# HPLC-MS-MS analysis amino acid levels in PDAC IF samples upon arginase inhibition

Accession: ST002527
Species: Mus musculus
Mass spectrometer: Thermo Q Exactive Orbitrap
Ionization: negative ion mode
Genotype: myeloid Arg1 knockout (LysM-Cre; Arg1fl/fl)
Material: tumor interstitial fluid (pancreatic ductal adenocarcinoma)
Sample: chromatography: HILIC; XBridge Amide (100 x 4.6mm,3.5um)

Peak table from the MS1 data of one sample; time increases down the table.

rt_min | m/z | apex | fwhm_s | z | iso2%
11.20 | 140.9981 | 3.0e4 | 29 | - | -
11.23 | 89.2002 | 4.6e4 | 8 | - | -
11.23 | 238.8916 | 3.9e4 | 15 | - | -
11.25 | 226.9964 | 5.9e5 | 71 | - | -
11.25 | 134.8948 | 2.5e5 | 59 | - | -
11.25 | 228.9934 | 1.9e5 | 72 | - | -
11.25 | 145.0143 | 1.1e5 | 107 | - | -
11.25 | 176.8434 | 4.8e4 | 62 | - | -
11.25 | 268.7789 | 2.9e4 | 44 | - | -
11.25 | 127.9989 | 2.1e4 | 30 | - | -
11.28 | 178.8402 | 3.0e4 | 32 | - | -
11.28 | 125.8998 | 2.8e4 | 38 | - | -
11.33 | 89.0344 | 4.2e4 | 24 | - | -
11.33 | 270.7783 | 3.0e4 | 47 | - | -
11.33 | 140.9861 | 2.9e4 | 12 | - | -
11.35 | 132.9546 | 2.8e4 | 8 | - | -
11.35 | 141.0370 | 2.4e4 | 26 | - | -
11.35 | 330.9558 | 2.4e4 | 64 | - | -
11.35 | 136.1008 | 2.2e4 | 46 | - | -
11.38 | 89.0019 | 6.8e4 | 60 | - | -
11.38 | 227.9997 | 4.9e4 | 62 | - | -
11.40 | 88.8497 | 2.9e4 | 29 | - | -
11.43 | 103.0400 | 7.2e5 | 20 | - | -
11.45 | 156.9843 | 3.5e4 | 78 | - | -
11.50 | 178.9450 | 1.1e5 | 38 | - | -
11.50 | 136.8917 | 7.1e4 | 60 | - | -
11.50 | 201.1358 | 5.3e4 | 24 | - | -
11.50 | 238.9116 | 3.6e4 | 20 | - | -
11.50 | 236.9160 | 3.0e4 | 33 | - | -
11.50 | 132.9543 | 2.6e4 | 11 | - | -
11.50 | 222.9679 | 2.2e4 | 51 | - | -
11.53 | 158.9931 | 1.8e5 | 63 | - | -
11.53 | 176.9493 | 1.4e5 | 65 | - | -
11.53 | 99.9714 | 4.4e4 | 77 | - | -
11.53 | 100.9687 | 2.5e4 | 73 | - | -
11.53 | 140.9862 | 2.4e4 | 19 | - | -
11.53 | 294.9417 | 2.2e4 | 30 | - | -
11.53 | 214.9222 | 2.1e4 | 47 | - | -
11.53 | 296.9374 | 2.1e4 | 39 | - | -
11.56 | 61.0203 | 3.7e4 | 17 | - | -
11.56 | 234.9204 | 2.1e4 | 60 | - | -
11.61 | 89.0341 | 3.6e4 | 19 | - | -
11.61 | 227.2017 | 3.0e4 | 177 | - | -
11.61 | 170.9023 | 3.0e4 | 48 | - | -
11.63 | 89.0217 | 1.3e5 | 18 | - | -
11.65 | 137.1046 | 6.3e5 | 41 | - | -
11.65 | 87.0090 | 4.0e5 | 84 | - | -
11.65 | 209.0303 | 8.6e4 | 53 | - | -
11.68 | 138.1112 | 5.5e4 | 7 | - | -
11.68 | 198.0491 | 4.3e4 | 22 | - | -
11.68 | 154.9282 | 4.1e4 | 125 | - | -
11.68 | 140.9863 | 2.4e4 | 32 | - | -
11.70 | 138.1382 | 1.2e5 | 7 | - | -
11.70 | 141.0124 | 6.7e4 | 43 | - | -
11.70 | 223.0711 | 4.4e4 | 27 | - | -
11.70 | 214.0233 | 3.0e4 | 32 | - | -
11.70 | 85.0082 | 2.9e4 | 67 | - | -
11.70 | 302.0997 | 2.8e4 | 24 | - | -
11.70 | 258.1177 | 2.1e4 | 28 | - | -
11.73 | 220.0965 | 5.4e5 | 29 | - | -
11.73 | 236.0704 | 5.3e5 | 31 | - | -
11.73 | 147.0299 | 5.1e5 | 142 | 1 | -
11.73 | 321.1597 | 1.0e5 | 24 | - | -
11.73 | 137.9224 | 7.1e4 | 29 | - | -
11.73 | 212.0260 | 6.8e4 | 32 | - | -
11.73 | 276.1283 | 6.2e4 | 26 | - | -
11.73 | 238.0686 | 4.5e4 | 24 | - | -
11.73 | 354.1059 | 4.3e4 | 29 | - | -
11.73 | 318.0738 | 3.9e4 | 31 | - | -
11.73 | 163.0248 | 3.8e4 | 85 | - | -
11.73 | 258.0521 | 3.4e4 | 19 | - | -
11.73 | 277.1941 | 2.7e4 | 16 | - | -
11.73 | 127.9989 | 2.3e4 | 18 | - | -
11.73 | 203.0674 | 2.0e4 | 25 | - | -
11.75 | 74.0249 | 6.6e5 | 12 | - | -
11.75 | 138.0990 | 3.5e5 | 29 | - | -
11.75 | 138.0488 | 1.3e5 | 16 | - | -
11.75 | 138.2636 | 9.6e4 | 10 | - | -
11.75 | 138.1022 | 8.4e4 | 28 | - | -
11.75 | 138.0829 | 6.3e4 | 13 | - | -
11.75 | 61.9893 | 4.8e4 | 15 | - | -
11.75 | 137.7566 | 2.5e4 | 9 | - | -
11.75 | 175.0379 | 2.2e4 | 25 | - | -
11.83 | 137.0964 | 4.7e5 | 29 | - | -
11.83 | 234.0813 | 2.0e5 | 32 | - | -
11.83 | 137.7546 | 1.1e5 | 15 | - | -
11.83 | 196.0519 | 1.1e5 | 26 | - | -
11.83 | 138.4324 | 1.0e5 | 6 | - | -
11.83 | 299.1762 | 7.2e4 | 22 | - | -
11.83 | 315.1503 | 6.8e4 | 22 | - | -
11.83 | 88.8494 | 4.4e4 | 16 | - | -
11.83 | 274.0261 | 3.6e4 | 24 | - | -
11.83 | 121.0139 | 2.3e4 | 58 | - | -
11.83 | 136.0932 | 2.2e4 | 26 | - | -
11.85 | 153.1125 | 7.7e5 | 6 | - | -
11.85 | 137.3393 | 3.5e4 | 13 | - | -
11.85 | 174.0702 | 2.9e4 | 24 | - | -
11.85 | 89.0373 | 2.8e4 | 16 | - | -
11.85 | 136.0870 | 2.8e4 | 24 | - | -
11.88 | 138.0507 | 1.1e5 | 15 | - | -
11.88 | 138.0845 | 6.7e4 | 19 | - | -
11.90 | 138.0766 | 6.3e4 | 12 | - | -
11.92 | 312.0589 | 1.3e5 | 32 | - | -
11.92 | 189.1245 | 1.2e5 | 27 | - | -
11.95 | 87.0090 | 4.2e5 | 37 | - | -
11.95 | 138.1376 | 1.2e5 | 19 | - | -
11.95 | 307.1511 | 4.5e4 | 24 | - | -
11.95 | 316.0451 | 3.3e4 | 143 | - | -
11.95 | 304.1880 | 2.6e4 | 22 | - | -
11.95 | 174.0409 | 2.6e4 | 50 | - | -
11.95 | 121.0129 | 2.3e4 | 56 | - | -
11.95 | 258.1822 | 2.3e4 | 19 | - | -
11.97 | 89.0438 | 5.0e4 | 21 | - | -
11.97 | 119.0306 | 2.6e4 | 104 | - | -
12.02 | 89.0220 | 1.4e5 | 47 | - | -
12.02 | 145.0921 | 4.5e4 | 12 | - | -
12.02 | 138.1140 | 2.5e4 | 13 | - | -
12.05 | 74.0249 | 6.1e5 | 7 | 1 | -
12.05 | 227.1013 | 6.3e4 | 31 | - | -
12.05 | 145.1030 | 4.7e4 | 28 | - | -
12.05 | 235.1154 | 4.2e4 | 24 | - | -
12.05 | 255.1074 | 3.8e4 | 33 | - | -
12.05 | 241.0862 | 3.3e4 | 24 | - | -
12.05 | 145.1059 | 2.1e4 | 24 | - | -
12.07 | 182.1093 | 8.5e4 | 34 | - | -
12.10 | 152.1091 | 1.6e5 | 27 | - | -
12.10 | 152.1153 | 4.1e4 | 31 | - | -
12.10 | 146.0956 | 3.8e4 | 30 | - | -
12.10 | 271.0812 | 3.8e4 | 36 | - | -
12.10 | 251.0895 | 3.7e4 | 30 | - | -
12.10 | 203.0565 | 2.5e4 | 54 | - | -
12.10 | 319.0634 | 2.3e4 | 24 | - | -
12.12 | 243.0752 | 6.5e4 | 36 | - | -
12.12 | 281.0895 | 5.7e4 | 34 | - | -
12.12 | 209.0811 | 3.5e4 | 34 | - | -
12.12 | 182.1156 | 2.8e4 | 34 | - | -
12.12 | 241.0713 | 2.1e4 | 24 | - | -
12.15 | 74.0249 | 6.0e5 | 7 | - | -
12.15 | 135.0299 | 8.5e4 | 39 | - | -
12.15 | 219.0891 | 4.1e4 | 30 | - | -
12.15 | 60.0198 | 3.5e4 | 15 | - | -
12.17 | 145.0925 | 4.6e4 | 27 | - | -
12.17 | 265.1156 | 4.3e4 | 33 | - | -
12.17 | 125.9003 | 3.0e4 | 67 | - | -
12.17 | 121.0128 | 2.7e4 | 108 | - | -
12.17 | 88.6346 | 2.2e4 | 18 | - | -
12.17 | 89.4172 | 2.2e4 | 36 | - | -
12.17 | 156.0781 | 2.2e4 | 16 | - | -
12.22 | 73.0296 | 4.5e5 | 30 | - | -
12.22 | 156.9853 | 2.7e4 | 7 | - | -
12.24 | 159.1139 | 2.8e5 | 27 | - | -
12.24 | 140.9861 | 2.2e4 | 14 | - | -
12.29 | 89.0025 | 5.9e4 | 8 | - | -
12.32 | 138.1383 | 3.7e4 | 16 | - | -
12.32 | 89.0370 | 2.4e4 | 18 | - | -
12.32 | 121.0139 | 2.4e4 | 109 | - | -
12.32 | 160.1172 | 2.1e4 | 27 | - | -
12.34 | 141.0114 | 5.8e4 | 35 | - | -
12.34 | 89.0149 | 3.6e4 | 43 | - | -
12.37 | 142.9986 | 1.1e5 | 24 | - | -
12.40 | 236.9159 | 2.3e4 | 39 | - | -
12.45 | 98.9718 | 6.4e5 | 37 | - | -
12.47 | 125.9003 | 3.3e4 | 38 | - | -
12.50 | 73.0296 | 4.2e5 | 6 | - | -
12.52 | 140.9861 | 2.2e4 | 14 | - | -
12.54 | 103.0400 | 6.3e5 | 9 | - | -
12.54 | 138.0892 | 4.6e4 | 18 | - | -
12.54 | 119.0394 | 2.6e4 | 74 | - | -
12.54 | 200.9858 | 2.0e4 | 89 | - | -
12.57 | 133.0100 | 2.6e4 | 26 | - | -
12.60 | 73.0296 | 4.1e5 | 11 | - | -
12.60 | 323.1461 | 3.5e4 | 15 | - | -
12.62 | 156.9847 | 3.1e4 | 21 | - | -
12.65 | 74.0249 | 5.5e5 | 9 | - | -
12.65 | 121.0298 | 5.3e5 | 14 | - | -
12.67 | 227.9996 | 2.8e4 | 128 | - | -
12.70 | 140.9863 | 2.6e4 | 21 | - | -
12.75 | 89.0025 | 5.7e4 | 6 | - | -
12.75 | 61.0202 | 3.8e4 | 24 | - | -
12.80 | 73.0296 | 3.8e5 | 8 | - | -
12.80 | 142.9986 | 9.6e4 | 9 | - | -
12.85 | 141.0115 | 6.7e4 | 29 | - | -
12.85 | 156.9844 | 3.8e4 | 20 | - | -
12.85 | 121.9440 | 2.5e4 | 77 | - | -
12.88 | 98.9668 | 4.0e5 | 145 | - | -
12.90 | 73.0296 | 3.8e5 | 6 | - | -
12.90 | 75.0089 | 3.3e5 | 164 | - | -
12.90 | 96.9680 | 4.2e4 | 12 | - | -
12.93 | 103.0400 | 6.9e5 | 14 | - | -
12.93 | 90.0278 | 5.8e5 | 17 | - | -
12.98 | 156.9848 | 2.9e4 | 21 | - | -
13.00 | 112.0516 | 4.8e5 | 25 | - | -
13.00 | 73.0296 | 4.1e5 | 16 | - | -
13.00 | 89.0371 | 2.4e4 | 12 | - | -
13.03 | 88.8494 | 3.1e4 | 8 | - | -
13.03 | 60.0197 | 2.9e4 | 15 | - | -
13.03 | 136.1011 | 2.2e4 | 14 | - | -
13.05 | 121.0299 | 5.3e5 | 6 | - | -
13.08 | 254.0153 | 3.3e4 | 89 | - | -
13.08 | 138.0891 | 2.1e4 | 25 | - | -
